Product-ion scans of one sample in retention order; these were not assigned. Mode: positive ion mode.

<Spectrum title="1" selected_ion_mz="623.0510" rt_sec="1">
<ms2>
  <Peak productMz="331.955" y="69"/>
  <Peak productMz="351.962" y="53"/>
  <Peak productMz="393.971" y="142"/>
  <Peak productMz="413.977" y="138"/>
  <Peak productMz="415.974" y="143"/>
  <Peak productMz="455.988" y="158"/>
  <Peak productMz="457.982" y="67"/>
  <Peak productMz="475.994" y="225"/>
  <Peak productMz="477.988" y="307"/>
  <Peak productMz="478.991" y="49"/>
  <Peak productMz="540.007" y="999"/>
  <Peak productMz="541.012" y="92"/>
  <Peak productMz="558.017" y="292"/>
</ms2>
</Spectrum>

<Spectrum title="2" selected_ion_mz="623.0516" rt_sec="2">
<ms2>
  <Peak productMz="331.955" y="87"/>
  <Peak productMz="351.961" y="63"/>
  <Peak productMz="353.958" y="55"/>
  <Peak productMz="393.971" y="185"/>
  <Peak productMz="413.979" y="102"/>
  <Peak productMz="415.972" y="119"/>
  <Peak productMz="455.989" y="168"/>
  <Peak productMz="475.995" y="219"/>
  <Peak productMz="477.990" y="346"/>
  <Peak productMz="540.006" y="999"/>
  <Peak productMz="541.011" y="163"/>
  <Peak productMz="558.018" y="350"/>
</ms2>
</Spectrum>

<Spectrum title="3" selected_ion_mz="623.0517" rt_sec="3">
<ms2>
  <Peak productMz="289.943" y="66"/>
  <Peak productMz="331.956" y="86"/>
  <Peak productMz="351.959" y="44"/>
  <Peak productMz="353.959" y="49"/>
  <Peak productMz="393.973" y="147"/>
  <Peak productMz="413.978" y="140"/>
  <Peak productMz="415.974" y="132"/>
  <Peak productMz="455.988" y="169"/>
  <Peak productMz="475.994" y="191"/>
  <Peak productMz="477.990" y="305"/>
  <Peak productMz="540.006" y="999"/>
  <Peak productMz="541.007" y="115"/>
  <Peak productMz="558.018" y="319"/>
</ms2>
</Spectrum>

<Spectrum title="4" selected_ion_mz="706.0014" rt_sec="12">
<ms2>
  <Peak productMz="90.977" y="65"/>
  <Peak productMz="158.965" y="153"/>
  <Peak productMz="174.941" y="22"/>
  <Peak productMz="177.064" y="22"/>
  <Peak productMz="191.042" y="22"/>
  <Peak productMz="191.075" y="44"/>
  <Peak productMz="200.952" y="23"/>
  <Peak productMz="226.952" y="999"/>
  <Peak productMz="227.955" y="51"/>
  <Peak productMz="232.893" y="28"/>
  <Peak productMz="242.928" y="29"/>
  <Peak productMz="294.940" y="77"/>
  <Peak productMz="362.928" y="213"/>
  <Peak productMz="430.914" y="99"/>
</ms2>
</Spectrum>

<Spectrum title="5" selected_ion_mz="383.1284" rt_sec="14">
<ms2>
  <Peak productMz="80.948" y="613"/>
  <Peak productMz="82.945" y="184"/>
  <Peak productMz="138.907" y="107"/>
  <Peak productMz="198.863" y="54"/>
  <Peak productMz="203.054" y="999"/>
  <Peak productMz="204.057" y="81"/>
</ms2>
</Spectrum>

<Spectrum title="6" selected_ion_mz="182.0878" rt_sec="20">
<ms2>
  <Peak productMz="77.039" y="100"/>
  <Peak productMz="81.069" y="38"/>
  <Peak productMz="91.055" y="999"/>
  <Peak productMz="92.057" y="76"/>
  <Peak productMz="95.050" y="240"/>
  <Peak productMz="105.046" y="58"/>
  <Peak productMz="107.049" y="224"/>
  <Peak productMz="119.050" y="155"/>
  <Peak productMz="123.044" y="128"/>
  <Peak productMz="136.077" y="106"/>
</ms2>
</Spectrum>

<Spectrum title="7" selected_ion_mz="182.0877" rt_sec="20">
<ms2>
  <Peak productMz="65.039" y="90"/>
  <Peak productMz="77.039" y="158"/>
  <Peak productMz="79.055" y="21"/>
  <Peak productMz="91.055" y="999"/>
  <Peak productMz="92.059" y="82"/>
  <Peak productMz="94.041" y="25"/>
  <Peak productMz="95.050" y="228"/>
  <Peak productMz="96.054" y="25"/>
  <Peak productMz="105.046" y="75"/>
  <Peak productMz="107.050" y="306"/>
  <Peak productMz="108.053" y="44"/>
  <Peak productMz="117.058" y="23"/>
  <Peak productMz="118.065" y="42"/>
  <Peak productMz="119.050" y="125"/>
  <Peak productMz="120.053" y="24"/>
  <Peak productMz="123.045" y="96"/>
  <Peak productMz="136.076" y="87"/>
</ms2>
</Spectrum>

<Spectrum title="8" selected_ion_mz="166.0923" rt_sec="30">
<ms2>
  <Peak productMz="77.039" y="243"/>
  <Peak productMz="78.043" y="39"/>
  <Peak productMz="79.055" y="78"/>
  <Peak productMz="91.055" y="218"/>
  <Peak productMz="92.057" y="25"/>
  <Peak productMz="93.070" y="47"/>
  <Peak productMz="95.049" y="32"/>
  <Peak productMz="102.046" y="30"/>
  <Peak productMz="103.055" y="999"/>
  <Peak productMz="104.058" y="106"/>
  <Peak productMz="105.045" y="100"/>
  <Peak productMz="118.065" y="42"/>
  <Peak productMz="119.073" y="24"/>
  <Peak productMz="120.082" y="336"/>
  <Peak productMz="121.085" y="32"/>
</ms2>
</Spectrum>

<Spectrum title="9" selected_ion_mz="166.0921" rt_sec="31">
<ms2>
  <Peak productMz="77.039" y="289"/>
  <Peak productMz="79.055" y="81"/>
  <Peak productMz="81.033" y="21"/>
  <Peak productMz="84.959" y="34"/>
  <Peak productMz="91.054" y="266"/>
  <Peak productMz="92.058" y="24"/>
  <Peak productMz="93.070" y="75"/>
  <Peak productMz="95.050" y="49"/>
  <Peak productMz="102.046" y="36"/>
  <Peak productMz="103.055" y="999"/>
  <Peak productMz="104.058" y="79"/>
  <Peak productMz="105.046" y="121"/>
  <Peak productMz="118.067" y="43"/>
  <Peak productMz="119.073" y="32"/>
  <Peak productMz="120.081" y="465"/>
  <Peak productMz="121.085" y="23"/>
</ms2>
</Spectrum>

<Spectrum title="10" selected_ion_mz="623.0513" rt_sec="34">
<ms2>
  <Peak productMz="269.937" y="56"/>
  <Peak productMz="289.945" y="48"/>
  <Peak productMz="311.951" y="44"/>
  <Peak productMz="331.953" y="96"/>
  <Peak productMz="351.961" y="71"/>
  <Peak productMz="393.972" y="189"/>
  <Peak productMz="395.966" y="46"/>
  <Peak productMz="413.977" y="136"/>
  <Peak productMz="415.971" y="117"/>
  <Peak productMz="455.989" y="199"/>
  <Peak productMz="457.985" y="49"/>
  <Peak productMz="475.993" y="182"/>
  <Peak productMz="477.990" y="415"/>
  <Peak productMz="478.987" y="51"/>
  <Peak productMz="540.007" y="999"/>
  <Peak productMz="541.007" y="109"/>
  <Peak productMz="558.018" y="307"/>
</ms2>
</Spectrum>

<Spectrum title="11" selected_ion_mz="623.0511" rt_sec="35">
<ms2>
  <Peak productMz="289.944" y="48"/>
  <Peak productMz="331.955" y="80"/>
  <Peak productMz="351.961" y="59"/>
  <Peak productMz="353.954" y="47"/>
  <Peak productMz="393.970" y="149"/>
  <Peak productMz="413.980" y="102"/>
  <Peak productMz="415.973" y="103"/>
  <Peak productMz="455.989" y="168"/>
  <Peak productMz="457.984" y="50"/>
  <Peak productMz="475.995" y="189"/>
  <Peak productMz="477.990" y="311"/>
  <Peak productMz="478.990" y="63"/>
  <Peak productMz="540.007" y="999"/>
  <Peak productMz="541.013" y="108"/>
  <Peak productMz="558.016" y="314"/>
</ms2>
</Spectrum>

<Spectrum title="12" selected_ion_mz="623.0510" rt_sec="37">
<ms2>
  <Peak productMz="290.930" y="45"/>
  <Peak productMz="331.956" y="86"/>
  <Peak productMz="351.961" y="63"/>
  <Peak productMz="393.969" y="176"/>
  <Peak productMz="413.977" y="92"/>
  <Peak productMz="415.974" y="113"/>
  <Peak productMz="455.986" y="195"/>
  <Peak productMz="457.985" y="71"/>
  <Peak productMz="475.993" y="169"/>
  <Peak productMz="477.990" y="341"/>
  <Peak productMz="540.006" y="999"/>
  <Peak productMz="541.011" y="134"/>
  <Peak productMz="558.016" y="347"/>
</ms2>
</Spectrum>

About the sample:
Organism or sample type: Homo sapiens
Mass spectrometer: maXis
Preparation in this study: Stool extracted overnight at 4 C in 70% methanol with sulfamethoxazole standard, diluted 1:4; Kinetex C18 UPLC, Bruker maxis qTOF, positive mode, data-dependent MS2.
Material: blood serum
Clinical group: inflammatory bowel disease
Title: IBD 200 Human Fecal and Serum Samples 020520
